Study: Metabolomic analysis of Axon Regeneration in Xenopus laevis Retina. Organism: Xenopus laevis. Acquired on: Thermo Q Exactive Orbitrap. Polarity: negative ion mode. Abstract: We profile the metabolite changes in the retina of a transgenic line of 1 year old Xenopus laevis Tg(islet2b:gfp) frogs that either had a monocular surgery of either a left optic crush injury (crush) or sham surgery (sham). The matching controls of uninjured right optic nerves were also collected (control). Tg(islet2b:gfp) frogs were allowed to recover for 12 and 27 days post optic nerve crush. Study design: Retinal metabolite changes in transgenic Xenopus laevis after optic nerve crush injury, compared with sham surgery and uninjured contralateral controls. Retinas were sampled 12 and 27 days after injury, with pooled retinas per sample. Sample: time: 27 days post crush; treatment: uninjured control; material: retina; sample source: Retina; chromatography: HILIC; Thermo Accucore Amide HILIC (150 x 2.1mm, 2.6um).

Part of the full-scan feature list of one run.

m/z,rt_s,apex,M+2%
277.131,740,2.2e3,-
382.164,740,1.6e3,-
169.928,740,1.4e3,-
391.189,742,1.8e3,-
166.915,742,1.8e3,-
255.822,743,9.1e3,-
272.932,743,4.8e3,-
202.948,743,2.0e3,-
214.880,743,1.8e3,-
204.944,744,3.7e4,-
173.091,744,3.3e4,-
210.061,744,3.2e4,-
92.006,744,2.8e4,-
172.867,744,2.6e4,-
180.899,744,2.5e4,-
180.972,744,2.3e4,-
163.839,744,1.8e4,-
127.000,744,1.7e4,-
174.955,744,1.5e4,-
102.956,744,1.3e4,-
119.034,744,1.3e4,-
186.883,744,1.2e4,-
248.961,744,1.2e4,-
205.839,744,1.1e4,-
194.915,744,1.1e4,-
188.971,744,1.1e4,-
218.959,744,1.0e4,-
135.970,744,1.0e4,-
146.938,744,8.4e3,-
107.993,744,8.3e3,-
194.988,744,7.4e3,-
258.916,744,7.1e3,-
138.859,744,6.4e3,-
182.896,744,6.3e3,-
136.909,744,5.9e3,-
89.023,744,5.4e3,-
129.975,744,5.1e3,-
259.050,744,5.1e3,-
174.864,744,5.0e3,-
92.927,744,4.9e3,-
316.948,744,4.4e3,-
228.994,744,4.3e3,-
196.947,744,4.3e3,-
137.008,744,3.7e3,-
192.928,744,3.5e3,-
188.933,744,3.4e3,-
206.944,744,3.3e3,-
238.932,744,2.9e3,-
236.096,744,2.8e3,-
130.956,744,2.8e3,-
284.081,744,2.6e3,-
178.904,744,2.5e3,-
88.003,744,2.2e3,-
249.942,744,1.5e3,-
96.986,745,2.1e3,-
87.715,750,1.7e3,-
84.950,751,3.7e4,-
190.928,751,3.2e4,-
204.944,751,3.2e4,-
201.802,751,3.1e4,-
170.870,751,3.0e4,-
172.867,751,2.1e4,-
163.839,751,2.1e4,-
255.822,751,1.9e4,-
180.899,751,1.8e4,-
219.855,751,1.7e4,-
136.861,751,1.7e4,-
248.961,751,1.7e4,-
207.836,751,1.6e4,-
119.034,751,1.6e4,-
193.815,751,1.5e4,-
221.852,751,1.4e4,-
174.955,751,1.4e4,-
155.873,751,1.3e4,-
148.006,751,1.0e4,-
214.135,751,1.0e4,-
126.880,751,9.8e3,-
186.103,751,9.6e3,-
191.855,751,8.8e3,-
138.859,751,8.7e3,-
200.119,751,8.1e3,-
262.976,751,7.9e3,-
194.988,751,7.7e3,-
259.816,751,7.3e3,-
129.975,751,6.6e3,-
223.849,751,6.6e3,-
170.943,751,6.5e3,-
140.912,751,5.5e3,-
298.097,751,5.4e3,-
330.964,751,5.1e3,-
316.948,751,5.0e3,-
185.865,751,4.9e3,-
142.909,751,4.6e3,-
196.912,751,4.6e3,-
173.084,751,4.6e3,-
167.931,751,4.6e3,-
150.941,751,4.1e3,-
236.096,751,4.0e3,-
119.946,751,3.9e3,-
182.022,751,3.9e3,-
157.871,751,3.7e3,-
206.012,751,3.7e3,-
162.902,751,3.6e3,-
203.799,751,3.4e3,-
222.080,751,3.3e3,-
383.157,751,3.0e3,-
421.227,751,2.6e3,-
87.715,751,2.5e3,-
125.898,751,2.4e3,-
169.873,751,2.0e3,-
789.428,751,1.8e3,-
177.844,751,1.7e3,-
257.819,752,1.9e4,-
381.160,752,1.1e4,-
166.915,752,2.3e3,-
193.815,754,1.4e4,-
188.897,754,5.2e3,-
87.712,754,1.4e3,-
80.974,762,1.7e4,-
187.860,765,3.4e4,-
189.857,765,2.3e4,-
105.018,765,1.5e4,-
190.928,765,1.1e4,-
186.103,765,5.5e3,-
184.886,765,4.1e3,-
89.023,765,2.4e3,-
82.971,766,1.1e4,-
134.864,769,3.3e4,-
180.972,771,2.9e4,-
180.899,771,1.0e4,-
188.971,771,7.3e3,-
129.975,771,6.0e3,-
186.883,771,5.1e3,-
179.841,771,3.8e3,-
264.935,771,3.3e3,-
162.902,771,3.2e3,-
258.916,771,2.9e3,-
261.813,771,2.6e3,-
87.710,771,1.9e3,-
127.000,773,3.7e4,-
128.959,773,3.1e4,-
248.961,773,2.9e4,-
170.870,773,2.8e4,-
190.928,773,2.6e4,-
204.944,773,2.3e4,-
259.816,773,2.3e4,-
136.861,773,2.2e4,-
119.034,773,2.2e4,-
172.867,773,2.0e4,-
223.849,773,2.0e4,-
174.955,773,1.8e4,-
381.160,773,1.6e4,31
184.886,773,1.5e4,-
155.873,773,1.5e4,-
439.685,773,1.5e4,-
286.081,773,1.4e4,-
194.988,773,1.4e4,-
209.833,773,1.4e4,-
135.970,773,1.2e4,-
194.915,773,1.2e4,-
262.976,773,1.1e4,-
214.135,773,1.1e4,-
170.944,773,1.1e4,-
200.119,773,1.0e4,-
443.679,773,1.0e4,-
123.901,773,1.0e4,-
138.859,773,9.9e3,-
102.956,773,9.6e3,-
119.946,773,9.4e3,-
316.948,773,8.7e3,-
330.964,773,8.3e3,-
177.844,773,8.2e3,-
148.006,773,7.7e3,-
159.844,773,7.6e3,-
140.912,773,7.1e3,-
191.855,773,7.0e3,-
182.896,773,6.5e3,-
126.880,773,6.2e3,-
113.988,773,5.9e3,-
104.953,773,5.8e3,-
218.959,773,5.8e3,-
238.932,773,5.8e3,-
178.942,773,5.7e3,-
437.688,773,5.3e3,-
146.938,773,5.2e3,-
258.819,773,5.2e3,-
185.865,773,5.0e3,-
182.022,773,4.8e3,-
250.112,773,4.8e3,-
236.096,773,4.6e3,-
228.994,773,4.6e3,-
421.227,773,4.6e3,-
253.827,773,4.5e3,-
135.075,773,4.4e3,-
217.860,773,4.4e3,-
222.080,773,4.3e3,-
232.109,773,4.3e3,-
150.941,773,4.2e3,-
157.872,773,4.1e3,-
196.947,773,4.1e3,-
105.959,773,4.1e3,-
161.849,773,4.1e3,-
179.902,773,4.1e3,-
118.930,773,4.0e3,-
203.947,773,4.0e3,-
344.980,773,4.0e3,-
202.987,773,4.0e3,-
256.822,773,3.9e3,-
384.936,773,3.7e3,-
182.988,773,3.7e3,-
241.758,773,3.7e3,-
116.971,773,3.6e3,-
157.862,773,3.6e3,-
332.922,773,3.6e3,-
206.944,773,3.6e3,-
196.912,773,3.6e3,-
108.901,773,3.5e3,-
125.899,773,3.5e3,-
305.963,773,3.2e3,-
272.932,773,3.2e3,-
141.016,773,3.1e3,-
284.081,773,2.9e3,-
203.844,773,2.9e3,-
298.097,773,2.9e3,-
471.710,773,2.8e3,-
242.943,773,2.7e3,-
146.965,773,2.7e3,-
172.941,773,2.7e3,-
220.814,773,2.7e3,-
114.989,773,2.6e3,-
124.006,773,2.6e3,-
157.870,773,2.6e3,-
171.870,773,2.5e3,-
211.831,773,2.4e3,-
265.851,773,2.4e3,-
125.898,773,2.3e3,-
152.883,773,2.3e3,-
206.789,773,2.3e3,-
270.065,773,2.3e3,-
398.951,773,2.3e3,-
192.928,773,2.2e3,-
121.943,773,2.2e3,-
87.714,773,2.1e3,-
276.992,773,2.1e3,-
412.967,773,1.9e3,-
140.985,773,1.9e3,-
118.000,773,1.8e3,-
243.755,773,1.6e3,-
325.185,773,1.5e3,-
166.915,774,3.7e3,-
87.713,774,2.2e3,-
231.071,774,2.0e3,-
173.084,776,6.1e3,-
125.872,776,2.0e3,-
87.712,777,1.8e3,-
262.903,779,1.7e3,-
160.843,781,2.3e4,-
102.956,781,1.5e4,-
198.808,781,1.2e4,-
92.927,781,1.1e4,-
94.924,781,8.5e3,-
94.989,781,8.3e3,-
107.993,781,7.1e3,-
89.023,781,5.9e3,-
134.894,781,3.3e3,-
130.956,781,3.0e3,-
96.986,781,2.4e3,-
307.961,781,1.9e3,-
142.896,781,1.8e3,-
82.971,782,2.8e4,-
80.974,785,2.6e4,-
257.819,791,3.7e4,-
210.061,791,3.5e4,-
218.093,791,3.4e4,-
255.822,791,3.2e4,-
134.865,791,3.1e4,-
82.971,791,2.6e4,-
193.815,791,2.5e4,-
219.855,791,2.5e4,-
235.084,791,2.5e4,-
158.846,791,2.4e4,-
136.862,791,2.3e4,-
92.006,791,2.3e4,-
180.972,791,1.8e4,-
119.034,791,1.5e4,-
127.000,791,1.5e4,-
128.959,791,1.5e4,-
92.927,791,1.5e4,-
136.861,791,9.2e3,-
166.832,791,9.0e3,-
248.961,791,8.2e3,-
94.989,791,7.9e3,-
107.993,791,5.6e3,-
262.976,791,5.2e3,-
193.815,796,3.5e4,-
136.862,796,3.4e4,-
180.972,796,2.3e4,-
166.832,796,1.8e4,-
248.961,796,1.2e4,-
196.811,796,1.1e4,-
136.861,796,1.0e4,-
102.956,796,7.4e3,-
138.859,796,6.4e3,-
316.948,796,5.0e3,-
84.950,798,2.3e4,-
189.858,798,1.8e4,-
82.971,799,3.9e4,-
92.006,799,3.4e4,-
92.927,799,1.8e4,-
128.959,799,1.4e4,-
93.007,799,1.3e4,-
94.989,799,1.1e4,-
94.924,799,1.1e4,-
107.993,799,8.4e3,-
197.802,799,3.8e3,-
96.986,799,3.4e3,-
96.921,799,2.2e3,-
789.428,799,2.1e3,-
135.029,799,2.0e3,-
87.715,799,1.9e3,-
162.902,799,1.8e3,-
166.832,803,4.0e4,-
180.972,803,3.8e4,-
127.000,803,3.6e4,-
223.849,803,3.0e4,-
189.857,803,2.8e4,-
170.870,803,2.7e4,-
136.861,803,2.6e4,-
443.679,803,2.4e4,-
123.901,803,2.3e4,-
119.034,803,2.2e4,-
209.833,803,2.2e4,-
437.688,803,1.9e4,-
159.844,803,1.9e4,-
248.961,803,1.8e4,-
381.160,803,1.7e4,53
190.928,803,1.7e4,-
200.119,803,1.6e4,-
155.873,803,1.6e4,-
204.944,803,1.6e4,-
172.867,803,1.6e4,-
286.081,803,1.5e4,-
180.899,803,1.5e4,-
179.841,803,1.3e4,-
186.103,803,1.3e4,-
184.886,803,1.3e4,-
214.135,803,1.2e4,-
129.975,803,1.2e4,-
125.899,803,1.1e4,-
445.676,803,1.1e4,-
148.006,803,1.1e4,-
170.943,803,1.1e4,-
469.713,803,1.0e4,-
177.844,803,1.0e4,-
119.946,803,1.0e4,-
194.988,803,9.5e3,-
467.716,803,9.1e3,-
262.976,803,8.6e3,-
118.930,803,8.6e3,-
186.883,803,8.5e3,-
125.898,803,8.2e3,-
258.819,803,8.1e3,-
174.955,803,8.0e3,-
126.880,803,7.8e3,-
194.915,803,7.8e3,-
256.822,803,7.7e3,-
253.827,803,7.5e3,-
471.710,803,7.4e3,-
173.084,803,7.4e3,-
279.867,803,7.2e3,-
89.023,803,7.2e3,-
236.096,803,7.1e3,-
158.990,803,7.0e3,-
124.006,803,7.0e3,-
142.909,803,6.9e3,-
188.971,803,6.9e3,-
182.022,803,6.8e3,-
189.931,803,6.6e3,-
228.994,803,6.4e3,-
421.227,803,6.3e3,-
416.609,803,6.2e3,-
217.860,803,6.2e3,-
164.927,803,6.1e3,-
150.886,803,6.0e3,-
116.003,803,5.7e3,-
418.606,803,5.6e3,-
222.080,803,5.6e3,-
203.947,803,5.6e3,-
169.873,803,5.5e3,-
330.964,803,5.3e3,-
157.872,803,5.3e3,-
196.946,803,5.2e3,-
188.897,803,5.2e3,-
108.901,803,5.2e3,-
238.932,803,5.1e3,-
116.927,803,5.1e3,-
179.902,803,5.1e3,-
163.846,803,5.1e3,-
113.988,803,4.9e3,-
298.097,803,4.7e3,-
